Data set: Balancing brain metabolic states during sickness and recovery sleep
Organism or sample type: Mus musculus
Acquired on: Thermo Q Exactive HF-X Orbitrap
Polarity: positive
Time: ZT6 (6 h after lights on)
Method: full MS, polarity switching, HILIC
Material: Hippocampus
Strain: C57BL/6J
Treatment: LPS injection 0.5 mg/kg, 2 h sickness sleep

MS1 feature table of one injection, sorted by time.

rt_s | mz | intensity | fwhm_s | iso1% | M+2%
368 | 332.1463 | 5.7e5 | 12 | - | -
368 | 223.0340 | 5.2e5 | 29 | - | -
369 | 201.0521 | 2.9e6 | 28 | - | -
369 | 144.1382 | 3.2e5 | 14 | - | -
371 | 98.0712 | 3.4e6 | 5 | - | -
371 | 190.1072 | 3.2e6 | 26 | - | -
371 | 112.0868 | 1.4e6 | 5 | - | -
371 | 140.0817 | 8.7e5 | 6 | - | -
371 | 122.0712 | 5.2e5 | 5 | - | -
371 | 117.0658 | 4.7e5 | 6 | - | -
371 | 84.0555 | 4.7e5 | 5 | - | -
371 | 126.0661 | 4.6e5 | 6 | - | -
371 | 209.0920 | 4.3e5 | 14 | - | -
371 | 156.0767 | 3.7e5 | 5 | - | -
373 | 130.0498 | 2.3e6 | 26 | - | -
373 | 139.0501 | 8.9e5 | 21 | - | -
373 | 186.1123 | 3.6e5 | 15 | - | -
374 | 137.0570 | 4.0e5 | 16 | - | -
375 | 212.0986 | 1.7e6 | 6 | - | -
375 | 212.1022 | 7.7e5 | 26 | - | -
375 | 137.0418 | 7.4e5 | 12 | - | -
375 | 195.1226 | 5.0e5 | 77 | - | -
376 | 139.1230 | 3.3e5 | 10 | - | -
377 | 135.1015 | 2.9e6 | 7 | - | -
377 | 138.0427 | 2.2e6 | 14 | - | -
377 | 400.1820 | 1.7e6 | 12 | 21 | -
377 | 144.9821 | 1.1e6 | 83 | - | -
377 | 83.0603 | 8.3e5 | 52 | - | -
377 | 307.0433 | 8.1e5 | 14 | - | -
377 | 132.1048 | 3.9e5 | 18 | - | -
377 | 91.1068 | 3.7e5 | 12 | - | -
377 | 69.0698 | 3.3e5 | 21 | - | -
377 | 480.1749 | 3.2e5 | 11 | - | -
377 | 241.1196 | 3.0e5 | 16 | - | -
378 | 210.1335 | 2.4e6 | 145 | 8 | -
378 | 537.1679 | 2.0e6 | 10 | 21 | -
378 | 559.1498 | 6.5e5 | 8 | 17 | -
378 | 270.0850 | 5.3e5 | 11 | - | -
378 | 110.0348 | 4.7e5 | 11 | - | -
378 | 67.2707 | 4.1e5 | 14 | - | -
378 | 67.2713 | 3.1e5 | 14 | - | -
379 | 372.1507 | 2.6e6 | 15 | 15 | -
379 | 138.1156 | 2.3e6 | 14 | - | -
379 | 407.1991 | 2.1e6 | 11 | 12 | -
379 | 291.0694 | 2.0e6 | 14 | 12 | -
379 | 175.0712 | 1.5e6 | 14 | - | -
379 | 137.0587 | 1.1e6 | 10 | - | -
379 | 137.0432 | 9.7e5 | 8 | - | -
379 | 137.0494 | 9.2e5 | 11 | 12 | -
379 | 137.0503 | 4.3e5 | 12 | - | -
379 | 350.2062 | 3.7e5 | 16 | - | -
380 | 137.0426 | 1.0e6 | 9 | - | -
380 | 137.0337 | 9.1e5 | 9 | - | -
380 | 155.1065 | 3.8e5 | 167 | - | -
380 | 153.0406 | 3.1e5 | 19 | - | -
382 | 212.1037 | 4.9e5 | 8 | - | -
382 | 199.0633 | 3.6e5 | 15 | - | -
382 | 339.1634 | 3.3e5 | 26 | - | -
382 | 97.0647 | 2.7e5 | 125 | - | -
383 | 86.0599 | 1.4e6 | 63 | - | -
383 | 212.0894 | 1.2e6 | 32 | - | -
383 | 109.1011 | 4.3e5 | 82 | - | -
383 | 213.1231 | 3.2e5 | 69 | - | -
384 | 173.0919 | 5.3e5 | 27 | - | -
385 | 352.1231 | 4.3e5 | 30 | - | -
385 | 256.1651 | 2.8e5 | 130 | - | -
386 | 152.1280 | 1.8e6 | 212 | - | -
386 | 424.1519 | 3.5e5 | 11 | - | -
387 | 109.0632 | 2.9e6 | 6 | - | -
387 | 316.1021 | 2.8e5 | 32 | - | -
388 | 124.0869 | 6.0e6 | 12 | - | -
388 | 392.1478 | 2.4e6 | 8 | 15 | -
389 | 194.0481 | 4.8e5 | 28 | - | -
391 | 155.0688 | 3.9e6 | 8 | - | -
391 | 109.0633 | 3.8e6 | 3 | - | -
391 | 155.0750 | 1.4e6 | 15 | 9 | 54
391 | 156.0681 | 7.2e5 | 7 | - | -
391 | 102.0549 | 3.7e5 | 19 | - | -
391 | 356.1163 | 3.0e5 | 12 | - | -
392 | 133.0317 | 5.1e6 | 14 | 6 | 4
392 | 104.0528 | 1.3e6 | 14 | - | -
392 | 107.0653 | 8.6e5 | 14 | - | -
393 | 155.0687 | 4.5e6 | 7 | 18 | 17
393 | 109.0632 | 4.1e6 | 9 | - | -
393 | 139.0582 | 5.8e5 | 14 | - | -
393 | 367.1595 | 4.2e5 | 14 | - | -
393 | 159.0651 | 4.0e5 | 135 | - | -
393 | 91.0396 | 3.6e5 | 11 | - | -
393 | 100.0504 | 3.3e5 | 15 | - | -
394 | 135.1014 | 3.1e6 | 53 | - | -
394 | 140.0442 | 5.6e5 | 14 | - | -
394 | 191.1105 | 3.0e5 | 69 | - | -
395 | 156.0683 | 6.5e5 | 8 | - | -
395 | 194.1021 | 3.2e5 | 21 | - | -
395 | 156.0770 | 3.1e5 | 14 | - | -
396 | 155.0103 | 5.3e5 | 30 | - | -
396 | 127.1228 | 5.0e5 | 14 | - | -
396 | 158.0447 | 4.6e5 | 15 | - | -
397 | 128.1069 | 5.4e6 | 32 | - | -
397 | 222.1251 | 5.9e5 | 19 | - | -
400 | 98.0712 | 4.5e5 | 7 | - | -
401 | 224.1126 | 5.5e6 | 14 | 7 | -
401 | 261.1440 | 6.6e5 | 9 | - | -
402 | 124.0967 | 1.9e6 | 5 | 4 | -
402 | 250.0506 | 5.6e5 | 105 | - | -
403 | 246.1300 | 2.7e6 | 9 | 18 | -
403 | 130.0498 | 2.6e6 | 10 | - | -
403 | 491.2525 | 1.5e6 | 9 | 25 | -
403 | 315.1578 | 7.5e5 | 69 | 15 | -
404 | 122.0811 | 2.5e6 | 101 | - | -
404 | 212.1187 | 7.7e5 | 25 | - | -
404 | 140.1433 | 7.5e5 | 21 | - | -
404 | 100.0392 | 2.8e5 | 10 | - | -
405 | 212.0682 | 4.6e5 | 9 | - | -
405 | 203.1025 | 3.2e5 | 17 | - | -
406 | 245.1605 | 1.2e6 | 12 | 10 | -
406 | 206.1385 | 4.4e5 | 9 | - | -
408 | 139.1116 | 6.4e5 | 134 | - | -
408 | 126.0546 | 4.8e5 | 10 | - | -
409 | 137.0457 | 4.1e6 | 5 | - | -
409 | 98.0712 | 2.4e6 | 6 | - | -
409 | 146.0599 | 2.1e6 | 6 | 9 | -
409 | 137.0808 | 1.0e6 | 5 | - | -
409 | 195.0877 | 8.5e5 | 159 | - | -
409 | 123.0552 | 7.8e5 | 35 | - | -
409 | 92.1102 | 3.3e5 | 9 | - | -
409 | 188.1280 | 3.0e5 | 19 | - | -
410 | 220.1818 | 3.1e5 | 134 | - | -
411 | 159.0916 | 1.2e6 | 10 | - | -
411 | 487.1775 | 1.2e6 | 7 | 24 | -
411 | 227.0788 | 1.1e6 | 10 | 12 | -
411 | 455.1798 | 1.0e6 | 8 | 18 | -
411 | 409.1863 | 8.4e5 | 7 | 17 | -
411 | 416.1842 | 4.4e5 | 11 | - | -
411 | 218.1133 | 4.0e5 | 14 | - | -
412 | 124.0968 | 1.9e6 | 24 | - | -
412 | 144.0807 | 1.5e6 | 11 | 11 | -
412 | 118.0650 | 1.4e6 | 10 | 9 | -
412 | 132.0807 | 9.1e5 | 9 | - | -
412 | 170.0599 | 5.1e5 | 11 | - | -
412 | 130.0651 | 4.5e5 | 11 | - | -
412 | 348.0658 | 2.9e5 | 10 | - | -
413 | 172.0966 | 3.6e5 | 130 | - | -
414 | 212.1192 | 9.6e5 | 17 | - | -
414 | 282.0828 | 5.5e5 | 7 | - | -
415 | 204.0866 | 4.4e6 | 14 | - | -
415 | 186.0760 | 1.7e6 | 16 | 10 | 11
415 | 222.0970 | 1.3e6 | 18 | - | -
415 | 212.0891 | 1.0e6 | 15 | - | -
415 | 144.0655 | 5.9e5 | 20 | - | -
417 | 198.0971 | 3.9e5 | 12 | - | -
418 | 245.0766 | 3.8e6 | 9 | 9 | -
418 | 209.0556 | 1.4e6 | 9 | - | -
418 | 183.0434 | 1.2e6 | 9 | - | -
418 | 711.0688 | 9.3e5 | 19 | - | -
418 | 126.0548 | 6.9e5 | 12 | - | -
418 | 155.0450 | 6.0e5 | 10 | - | -
418 | 717.0598 | 4.9e5 | 20 | - | -
418 | 179.0451 | 3.7e5 | 9 | - | -
418 | 126.0219 | 2.7e5 | 9 | - | -
419 | 212.0988 | 1.9e6 | 7 | - | -
419 | 148.0967 | 1.3e6 | 15 | - | -
419 | 313.9827 | 1.0e6 | 16 | 17 | -
419 | 212.1021 | 9.0e5 | 7 | - | -
419 | 97.0049 | 3.5e5 | 12 | - | -
419 | 312.9864 | 2.8e5 | 12 | - | -
420 | 713.0657 | 1.0e6 | 21 | 23 | 90
420 | 125.0361 | 9.4e5 | 23 | - | -
420 | 204.0531 | 6.2e5 | 14 | - | -
420 | 228.0713 | 3.5e5 | 8 | - | -
421 | 210.0609 | 1.9e6 | 11 | - | -
421 | 192.0501 | 1.5e6 | 30 | 9 | -
421 | 208.0450 | 4.2e5 | 10 | - | -
422 | 124.0869 | 4.9e6 | 17 | - | -
422 | 709.0716 | 5.1e5 | 18 | - | -
422 | 340.0467 | 2.9e5 | 14 | - | -
422 | 141.0310 | 2.8e5 | 12 | - | -
423 | 213.0947 | 9.2e5 | 86 | - | -
423 | 174.1599 | 3.9e5 | 14 | - | -
423 | 104.1068 | 2.9e5 | 8 | - | -
423 | 224.0586 | 2.9e5 | 8 | - | -
424 | 319.1130 | 3.9e6 | 8 | 13 | -
424 | 152.0565 | 1.9e6 | 9 | - | -
426 | 133.0606 | 3.4e6 | 9 | - | -
426 | 115.0501 | 1.3e6 | 9 | - | -
426 | 254.0800 | 6.0e5 | 11 | - | -
426 | 118.0957 | 5.4e5 | 9 | - | -
426 | 436.1917 | 3.2e5 | 7 | - | -
426 | 176.1280 | 2.9e5 | 12 | - | -
427 | 118.0883 | 7.3e5 | 10 | - | -
427 | 315.1578 | 6.4e5 | 17 | - | -
427 | 329.1734 | 4.5e5 | 11 | - | -
427 | 196.0635 | 3.3e5 | 12 | - | -
427 | 90.0549 | 3.1e5 | 11 | - | -
428 | 160.0967 | 1.7e6 | 7 | - | -
428 | 194.1021 | 1.7e6 | 11 | - | -
428 | 123.0966 | 1.1e6 | 10 | - | -
428 | 203.1388 | 1.1e6 | 11 | 11 | -
428 | 119.0832 | 3.2e5 | 9 | - | -
429 | 84.0807 | 1.3e6 | 9 | - | -
